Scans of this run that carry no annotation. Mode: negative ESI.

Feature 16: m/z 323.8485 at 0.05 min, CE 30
moz = [62.0422, 75.9154, 78.0884, 106.9435, 115.9175, 127.0565, 201.1995, 236.0891, 288.8907]
RelativeIntensity = [65, 73, 66, 100, 83, 88, 80, 94, 79]

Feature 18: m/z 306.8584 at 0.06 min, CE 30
moz = [62.9474, 76.8999, 102.9235, 205.1690, 221.1565, 230.1988, 247.0249]
RelativeIntensity = [45, 47, 52, 60, 51, 50, 100]

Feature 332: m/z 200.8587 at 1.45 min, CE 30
moz = [99.9256, 100.9258, 200.8596]
RelativeIntensity = [61, 3, 100]

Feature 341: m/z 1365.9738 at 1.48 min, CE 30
moz = [86.8942, 87.9823, 162.9607, 212.9644, 281.1242, 354.4021, 1296.3906]
RelativeIntensity = [59, 60, 62, 67, 69, 64, 100]

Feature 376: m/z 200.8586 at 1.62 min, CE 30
moz = [99.9257, 100.9257, 200.8596]
RelativeIntensity = [64, 3, 100]

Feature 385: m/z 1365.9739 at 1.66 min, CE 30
moz = [64.9933, 67.0025, 170.9829, 260.8643, 287.7087, 365.6948, 509.7591, 726.8018, 998.9677, 1336.8412]
RelativeIntensity = [64, 75, 73, 95, 90, 79, 79, 88, 88, 100]

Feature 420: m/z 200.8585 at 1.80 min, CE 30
moz = [99.9257, 100.9258, 200.8595]
RelativeIntensity = [66, 2, 100]

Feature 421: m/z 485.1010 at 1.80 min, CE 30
moz = [74.0244, 80.9649, 128.0350, 143.0458, 150.0229, 156.9848, 160.0072, 175.0671, 179.0456, 199.7674, 210.0874, 212.0045, 254.0773, 272.0881, 306.0768, 430.0063, 485.1010]
RelativeIntensity = [3, 4, 3, 16, 100, 2, 4, 2, 4, 3, 4, 3, 4, 5, 15, 3, 28]

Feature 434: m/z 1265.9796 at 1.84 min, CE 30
moz = [74.0553, 206.8857, 314.9218, 1248.8373]
RelativeIntensity = [58, 81, 72, 100]

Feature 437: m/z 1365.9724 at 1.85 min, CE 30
moz = [50.7457, 51.7296, 59.7469, 91.8090, 200.5577, 369.6420, 1140.2936]
RelativeIntensity = [54, 60, 50, 80, 66, 79, 100]

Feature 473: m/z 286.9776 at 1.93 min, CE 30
moz = [79.9572, 124.0072]
RelativeIntensity = [4, 100]

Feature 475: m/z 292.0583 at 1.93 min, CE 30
moz = [79.9571, 124.0072, 145.0617, 242.0798, 292.0578]
RelativeIntensity = [3, 100, 10, 5, 3]

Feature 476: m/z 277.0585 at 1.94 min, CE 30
moz = [79.9572, 88.0402, 92.9276, 124.0072, 130.0619, 145.0615, 277.0585]
RelativeIntensity = [3, 7, 2, 100, 3, 3, 2]

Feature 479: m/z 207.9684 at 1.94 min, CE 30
moz = [79.9572, 124.0072]
RelativeIntensity = [5, 100]

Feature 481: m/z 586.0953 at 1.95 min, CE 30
moz = [78.9589, 92.9277, 94.9248, 96.9694, 102.9569, 124.0072, 126.0031, 134.0469, 158.9251, 181.9658, 183.9620, 267.0723, 272.9564, 318.9987, 328.0446, 346.0545, 408.0104, 586.0958]
RelativeIntensity = [59, 3, 4, 13, 3, 100, 3, 6, 10, 11, 3, 8, 10, 20, 3, 10, 15, 33]

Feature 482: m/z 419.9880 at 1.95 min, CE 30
moz = [78.9589, 92.9279, 96.9695, 102.9567, 124.0072, 125.0102, 126.0030, 134.0471, 135.0311, 168.0272, 181.9658, 183.9624, 184.0016, 251.9887, 267.0733, 268.0767, 344.0318, 346.0564]
RelativeIntensity = [37, 7, 9, 6, 100, 3, 9, 3, 19, 11, 8, 11, 3, 3, 46, 9, 5, 37]

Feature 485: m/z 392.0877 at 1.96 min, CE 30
moz = [79.9572, 124.0072]
RelativeIntensity = [4, 100]

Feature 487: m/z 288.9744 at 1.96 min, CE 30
moz = [79.9572, 124.0072, 126.0031, 126.0114, 243.0618]
RelativeIntensity = [4, 100, 36, 5, 3]

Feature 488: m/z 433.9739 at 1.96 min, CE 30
moz = [124.0072, 181.9657, 267.0738, 271.0037]
RelativeIntensity = [100, 2, 3, 17]

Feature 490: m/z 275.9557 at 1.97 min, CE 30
moz = [68.9955, 79.9571, 112.9855, 124.0072, 181.9693, 191.9946]
RelativeIntensity = [12, 3, 30, 100, 14, 3]

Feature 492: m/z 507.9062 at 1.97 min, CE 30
moz = [79.9572, 124.0072, 181.9659, 267.0732, 271.0042, 286.9781]
RelativeIntensity = [2, 100, 13, 3, 7, 3]

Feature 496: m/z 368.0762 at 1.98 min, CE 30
moz = [79.9572, 124.0072]
RelativeIntensity = [4, 100]

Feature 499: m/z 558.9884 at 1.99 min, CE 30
moz = [124.0072, 271.0037, 286.9791]
RelativeIntensity = [100, 41, 3]

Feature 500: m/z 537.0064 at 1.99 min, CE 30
moz = [124.0072, 267.0740, 286.9778]
RelativeIntensity = [100, 3, 27]

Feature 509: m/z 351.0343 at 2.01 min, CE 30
moz = [88.0403, 124.0071, 130.0619, 135.0311, 267.0732]
RelativeIntensity = [2, 9, 2, 76, 100]

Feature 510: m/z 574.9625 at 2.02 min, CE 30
moz = [124.0072, 135.0311, 267.0732, 286.9778]
RelativeIntensity = [100, 3, 6, 21]

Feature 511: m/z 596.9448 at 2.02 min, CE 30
moz = [124.0072, 267.0729, 271.0034, 286.9778, 347.0399]
RelativeIntensity = [100, 5, 13, 4, 4]

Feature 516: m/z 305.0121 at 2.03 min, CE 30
moz = [68.9955, 112.9855, 135.0311, 267.0732]
RelativeIntensity = [34, 100, 12, 19]

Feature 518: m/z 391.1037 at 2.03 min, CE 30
moz = [79.9572, 124.0072]
RelativeIntensity = [5, 100]

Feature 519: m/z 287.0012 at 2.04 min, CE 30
moz = [68.9955, 79.9571, 112.9855, 124.0072]
RelativeIntensity = [3, 4, 10, 100]

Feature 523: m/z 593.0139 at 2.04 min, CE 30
moz = [56.9164, 69.9185, 87.0897, 124.0074, 135.0312, 234.1703, 267.0731, 368.1066, 403.7491, 430.0432, 510.1054]
RelativeIntensity = [3, 3, 3, 78, 35, 3, 100, 4, 4, 6, 4]

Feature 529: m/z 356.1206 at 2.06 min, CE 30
moz = [68.9955, 89.0243, 112.9855, 124.0073]
RelativeIntensity = [7, 100, 19, 3]

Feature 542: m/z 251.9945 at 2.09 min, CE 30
moz = [79.9572, 89.0243, 124.0072, 168.0273]
RelativeIntensity = [4, 5, 100, 2]

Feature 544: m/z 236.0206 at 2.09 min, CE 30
moz = [79.9572, 89.0243, 124.0072]
RelativeIntensity = [3, 4, 100]

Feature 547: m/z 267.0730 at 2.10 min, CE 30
moz = [135.0311, 267.0732]
RelativeIntensity = [100, 48]

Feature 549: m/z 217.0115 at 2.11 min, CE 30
moz = [89.0243]
RelativeIntensity = [100]

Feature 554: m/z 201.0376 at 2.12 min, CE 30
moz = [89.0243, 201.0382]
RelativeIntensity = [100, 4]

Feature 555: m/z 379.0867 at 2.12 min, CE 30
moz = [89.0244, 135.0311, 265.0794, 267.0735, 333.2494, 379.0840]
RelativeIntensity = [4, 64, 2, 100, 2, 4]

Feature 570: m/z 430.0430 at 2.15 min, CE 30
moz = [54.9469, 78.9589, 89.0244, 96.9695, 124.0072, 134.0471, 135.0311, 267.0732, 346.0573]
RelativeIntensity = [3, 22, 4, 7, 38, 5, 62, 100, 26]

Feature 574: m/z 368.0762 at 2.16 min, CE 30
moz = [79.9572, 124.0072]
RelativeIntensity = [5, 100]

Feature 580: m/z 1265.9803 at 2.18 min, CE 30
moz = [50.0944, 50.3238, 53.3672, 53.9674, 54.6075, 64.1259, 69.2375, 69.9523, 82.4153, 174.6858, 288.2709, 435.5840]
RelativeIntensity = [75, 60, 71, 63, 77, 72, 73, 75, 88, 86, 90, 100]

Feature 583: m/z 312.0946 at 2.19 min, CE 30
moz = [89.0243, 134.0471, 184.0017, 266.0888]
RelativeIntensity = [9, 100, 3, 4]

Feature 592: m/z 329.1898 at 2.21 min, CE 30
moz = [53.8954, 55.0072, 58.9414, 61.9879, 72.9925, 80.9406, 115.9208, 124.0072, 134.8894, 329.1903]
RelativeIntensity = [19, 21, 19, 23, 23, 22, 26, 29, 23, 100]

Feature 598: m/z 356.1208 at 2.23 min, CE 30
moz = [89.0243, 124.0075]
RelativeIntensity = [100, 3]

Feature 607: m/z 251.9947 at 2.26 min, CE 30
moz = [79.9573, 89.0243, 124.0072, 168.0278]
RelativeIntensity = [5, 5, 100, 5]

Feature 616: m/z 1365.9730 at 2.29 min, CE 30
moz = [61.9344, 64.9891, 64.9932, 128.9659, 186.9307, 226.9444, 430.2090, 472.2454, 658.1631, 783.4101, 1192.3793]
RelativeIntensity = [69, 62, 64, 83, 87, 80, 82, 100, 89, 91, 97]

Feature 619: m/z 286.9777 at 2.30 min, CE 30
moz = [68.9955, 79.9572, 112.9855, 124.0072]
RelativeIntensity = [3, 3, 9, 100]

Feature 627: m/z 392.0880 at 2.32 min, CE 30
moz = [79.9572, 124.0072]
RelativeIntensity = [4, 100]

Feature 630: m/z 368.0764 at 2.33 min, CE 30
moz = [79.9574, 124.0072]
RelativeIntensity = [4, 100]

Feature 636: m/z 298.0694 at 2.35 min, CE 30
moz = [52.9859, 58.5478, 77.9094, 78.9589, 96.9692, 99.9256, 118.0507, 124.0072, 135.0306, 147.0218, 258.1614, 298.0700]
RelativeIntensity = [3, 4, 4, 42, 8, 5, 6, 100, 6, 4, 5, 59]

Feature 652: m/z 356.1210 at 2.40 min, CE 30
moz = [89.0243, 112.9853, 124.0071]
RelativeIntensity = [100, 3, 3]

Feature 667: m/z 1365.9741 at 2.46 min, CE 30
moz = [171.0712, 259.1479, 264.9504, 341.6799, 403.8857, 555.5573]
RelativeIntensity = [88, 81, 100, 96, 88, 91]

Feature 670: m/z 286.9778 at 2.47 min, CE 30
moz = [68.9955, 99.9259, 112.9856, 115.9206, 124.0072]
RelativeIntensity = [3, 3, 9, 4, 100]

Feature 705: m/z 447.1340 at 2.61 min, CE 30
moz = [67.8794, 78.9588, 149.0009, 256.9303, 447.1335]
RelativeIntensity = [2, 4, 3, 3, 100]

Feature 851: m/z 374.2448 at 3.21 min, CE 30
moz = [52.0540, 64.0368, 148.8954, 182.8243, 266.8239, 374.2446]
RelativeIntensity = [2, 1, 2, 2, 2, 100]

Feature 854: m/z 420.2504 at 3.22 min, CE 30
moz = [374.2445]
RelativeIntensity = [100]

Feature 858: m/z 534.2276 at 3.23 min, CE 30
moz = [100.9335, 115.9206, 158.9752]
RelativeIntensity = [3, 100, 32]

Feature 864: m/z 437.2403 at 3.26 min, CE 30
moz = [61.9880]
RelativeIntensity = [100]

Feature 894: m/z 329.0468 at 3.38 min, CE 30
moz = [54.0407, 68.9433, 76.9779, 94.9970, 96.9926, 105.0174, 110.9179, 113.1423, 133.0120, 140.8728, 152.9848, 155.0145, 175.0208, 211.0060, 231.0117, 309.0404, 329.0465]
RelativeIntensity = [10, 9, 12, 17, 82, 55, 10, 11, 14, 12, 44, 92, 54, 50, 100, 26, 43]

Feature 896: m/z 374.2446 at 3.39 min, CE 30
moz = [51.9948, 54.0710, 82.9664, 93.8620, 96.9926, 122.8365, 126.0967, 231.0117, 328.9548, 329.0474, 374.2445]
RelativeIntensity = [1, 1, 1, 1, 1, 1, 1, 1, 2, 6, 100]

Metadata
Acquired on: Thermo Q Exactive Orbitrap
Study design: Heart lipidomics of wild type and CHCHD10 S55L heterozygous knock-in mice fed a control or high fat diet from in utero until 75 days. The study tests how high fat diet alters the heart lipid profile in mutant versus wild type mice.
Method: negative mode
Run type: pooled QC
Sample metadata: treatment: Control Diet; material: Heart; sample source: Heart
Data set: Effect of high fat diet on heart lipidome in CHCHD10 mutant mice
